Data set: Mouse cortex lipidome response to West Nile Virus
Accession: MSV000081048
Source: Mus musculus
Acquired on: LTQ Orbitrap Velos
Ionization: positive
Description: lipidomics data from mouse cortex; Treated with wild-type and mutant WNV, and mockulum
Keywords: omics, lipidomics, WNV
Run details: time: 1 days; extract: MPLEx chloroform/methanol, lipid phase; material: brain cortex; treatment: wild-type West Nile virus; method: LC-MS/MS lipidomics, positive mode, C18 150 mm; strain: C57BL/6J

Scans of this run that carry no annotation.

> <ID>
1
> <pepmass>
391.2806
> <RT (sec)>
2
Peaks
* (71.102,9)
* (113.020,30)
* (148.922,95)
* (166.926,22)
* (260.977,28)
* (278.185,2)
* (279.074,100)
END

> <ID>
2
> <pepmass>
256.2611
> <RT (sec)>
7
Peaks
* (197.121,13)
* (210.162,13)
* (212.095,15)
* (215.975,35)
* (220.140,28)
* (221.202,22)
* (224.880,13)
* (238.109,100)
* (239.052,48)
* (256.263,35)
END

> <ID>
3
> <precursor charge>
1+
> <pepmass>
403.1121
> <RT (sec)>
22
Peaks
* (264.175,6)
* (291.061,4)
* (318.953,5)
* (340.133,7)
* (342.821,7)
* (358.108,100)
* (359.881,4)
* (367.371,11)
* (384.797,48)
* (386.277,12)
END

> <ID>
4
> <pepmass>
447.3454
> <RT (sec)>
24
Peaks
* (99.062,12)
* (141.031,51)
* (148.995,5)
* (287.899,6)
* (289.017,83)
* (307.051,49)
* (370.781,7)
* (386.869,8)
* (428.768,7)
* (431.018,100)
END

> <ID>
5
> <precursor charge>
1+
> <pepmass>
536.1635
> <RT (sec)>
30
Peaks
* (149.044,68)
* (167.055,13)
* (221.084,13)
* (281.050,96)
* (299.061,100)
* (326.965,9)
* (341.017,13)
* (344.975,27)
* (359.028,14)
* (415.035,46)
END

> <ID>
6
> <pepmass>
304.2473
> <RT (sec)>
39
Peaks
* (110.914,5)
* (113.059,8)
* (128.953,16)
* (164.920,100)
* (218.864,23)
* (235.758,6)
* (252.981,6)
* (278.823,18)
END

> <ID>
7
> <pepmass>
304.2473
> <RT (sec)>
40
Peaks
* (112.969,10)
* (164.844,24)
* (183.043,10)
* (199.024,8)
* (215.127,19)
* (243.781,9)
* (244.812,8)
* (259.154,29)
* (286.067,70)
* (287.156,100)
END

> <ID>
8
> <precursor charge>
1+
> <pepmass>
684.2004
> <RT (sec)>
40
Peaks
* (149.044,38)
* (221.084,49)
* (225.042,40)
* (239.093,17)
* (285.008,16)
* (299.061,20)
* (341.017,77)
* (355.069,71)
* (359.027,100)
* (429.087,36)
END

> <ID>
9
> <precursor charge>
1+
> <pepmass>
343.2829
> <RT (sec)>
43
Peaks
* (119.044,31)
* (231.027,100)
* (240.260,28)
* (243.111,58)
* (244.992,10)
* (298.176,11)
* (298.938,9)
* (301.752,14)
* (325.003,38)
* (326.322,12)
END

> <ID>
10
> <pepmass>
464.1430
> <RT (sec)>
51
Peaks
* (171.168,8)
* (348.008,2)
* (366.303,2)
* (379.092,3)
* (401.172,7)
* (419.269,30)
* (445.950,11)
* (447.110,100)
END

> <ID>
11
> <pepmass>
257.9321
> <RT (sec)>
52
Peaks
* (169.144,12)
* (170.119,18)
* (199.015,20)
* (216.089,44)
* (223.279,22)
* (229.135,27)
* (237.215,15)
* (239.134,30)
* (240.163,96)
* (241.134,100)
END

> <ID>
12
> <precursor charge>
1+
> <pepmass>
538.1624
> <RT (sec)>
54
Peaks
* (281.066,9)
* (281.959,5)
* (282.995,13)
* (504.275,2)
* (505.089,33)
* (520.027,8)
* (521.136,100)
END

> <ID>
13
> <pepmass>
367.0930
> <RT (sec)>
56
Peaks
* (175.127,3)
* (233.145,3)
* (291.150,4)
* (308.953,100)
* (321.798,4)
* (323.048,3)
* (340.075,29)
* (348.983,13)
* (350.107,4)
* (358.705,3)
END

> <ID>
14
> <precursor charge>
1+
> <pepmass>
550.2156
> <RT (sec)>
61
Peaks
* (221.016,43)
* (295.085,24)
* (369.075,44)
* (443.006,20)
* (464.870,4)
* (486.944,7)
* (505.740,4)
* (517.143,7)
* (531.975,18)
* (533.135,100)
END

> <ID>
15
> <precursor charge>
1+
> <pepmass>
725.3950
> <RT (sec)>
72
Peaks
* (333.209,31)
* (351.383,100)
* (524.108,23)
* (540.282,18)
* (627.677,53)
* (639.495,41)
* (662.943,30)
* (681.706,33)
* (707.191,84)
* (708.300,74)
END

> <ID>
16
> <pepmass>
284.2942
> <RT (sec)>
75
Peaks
* (169.181,7)
* (185.062,9)
* (199.129,10)
* (224.804,12)
* (239.135,49)
* (240.121,10)
* (242.868,9)
* (249.182,24)
* (266.213,100)
* (267.239,93)
END

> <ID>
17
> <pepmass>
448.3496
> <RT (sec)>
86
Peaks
* (141.035,32)
* (289.078,42)
* (290.160,38)
* (308.218,21)
* (367.208,20)
* (385.213,18)
* (403.019,26)
* (430.046,37)
* (431.029,36)
* (432.081,100)
END

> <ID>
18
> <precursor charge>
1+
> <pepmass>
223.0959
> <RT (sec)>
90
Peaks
* (123.131,6)
* (135.099,6)
* (147.101,3)
* (177.002,100)
* (179.077,4)
* (181.094,8)
* (187.140,4)
* (195.074,4)
* (205.118,58)
* (207.075,16)
END

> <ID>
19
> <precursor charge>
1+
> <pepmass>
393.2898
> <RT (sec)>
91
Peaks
* (113.145,23)
* (148.963,100)
* (149.996,42)
* (151.003,34)
* (262.225,27)
* (263.228,34)
* (280.109,76)
* (281.211,54)
* (375.135,41)
* (375.971,31)
END

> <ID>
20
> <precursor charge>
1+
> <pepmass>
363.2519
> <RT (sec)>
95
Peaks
* (99.071,31)
* (148.924,16)
* (233.159,2)
* (247.018,100)
* (265.081,19)
* (318.663,6)
* (344.789,17)
* (346.017,3)
END

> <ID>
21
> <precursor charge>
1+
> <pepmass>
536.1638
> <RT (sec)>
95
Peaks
* (149.044,65)
* (167.055,11)
* (221.083,17)
* (223.063,12)
* (281.050,87)
* (299.061,100)
* (341.017,11)
* (344.975,22)
* (359.027,17)
* (415.035,48)
END

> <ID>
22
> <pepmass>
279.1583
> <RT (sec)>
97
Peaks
* (148.938,29)
* (166.962,11)
* (204.977,100)
* (205.864,2)
* (223.108,2)
* (235.093,2)
* (237.978,2)
* (243.217,6)
* (251.289,2)
* (261.140,19)
END

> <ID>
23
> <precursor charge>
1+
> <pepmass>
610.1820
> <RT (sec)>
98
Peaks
* (149.045,49)
* (221.084,61)
* (239.094,23)
* (281.050,30)
* (285.009,100)
* (299.061,42)
* (344.977,15)
* (355.069,98)
* (400.983,25)
* (418.995,11)
END

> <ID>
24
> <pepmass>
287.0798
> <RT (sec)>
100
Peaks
* (177.049,100)
* (186.970,3)
* (225.000,4)
* (227.150,2)
* (231.192,4)
* (241.188,4)
* (241.935,11)
* (242.872,4)
* (269.144,26)
* (270.092,6)
END

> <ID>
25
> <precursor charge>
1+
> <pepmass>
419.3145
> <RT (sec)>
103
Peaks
* (127.028,57)
* (149.066,10)
* (275.095,100)
* (293.143,56)
* (328.830,6)
* (334.884,4)
* (356.121,6)
* (374.923,10)
* (400.971,10)
* (402.091,5)
END

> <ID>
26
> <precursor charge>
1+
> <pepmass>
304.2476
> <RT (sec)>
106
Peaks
* (107.073,8)
* (112.935,9)
* (167.056,11)
* (258.288,25)
* (258.988,35)
* (260.045,13)
* (261.074,11)
* (277.067,14)
* (286.006,33)
* (287.111,100)
END

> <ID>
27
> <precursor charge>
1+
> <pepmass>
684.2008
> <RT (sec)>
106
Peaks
* (149.044,38)
* (221.084,48)
* (225.042,36)
* (239.094,23)
* (281.051,21)
* (285.008,19)
* (341.017,91)
* (355.069,70)
* (359.027,100)
* (429.088,44)
END

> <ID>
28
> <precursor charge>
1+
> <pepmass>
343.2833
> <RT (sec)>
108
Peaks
* (119.042,32)
* (163.130,7)
* (226.977,9)
* (231.123,100)
* (240.244,23)
* (243.099,71)
* (280.178,13)
* (283.077,9)
* (325.010,53)
* (326.284,27)
END

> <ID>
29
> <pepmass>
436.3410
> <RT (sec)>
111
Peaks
* (98.984,100)
* (106.847,6)
* (107.984,5)
* (127.041,5)
* (128.953,19)
* (210.950,31)
* (212.947,25)
* (220.981,5)
* (369.878,5)
* (401.449,5)
END

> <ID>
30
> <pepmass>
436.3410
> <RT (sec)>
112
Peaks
* (322.856,10)
* (323.858,4)
* (324.937,12)
* (325.959,3)
* (327.004,2)
* (391.255,100)
* (393.070,3)
* (418.747,2)
END
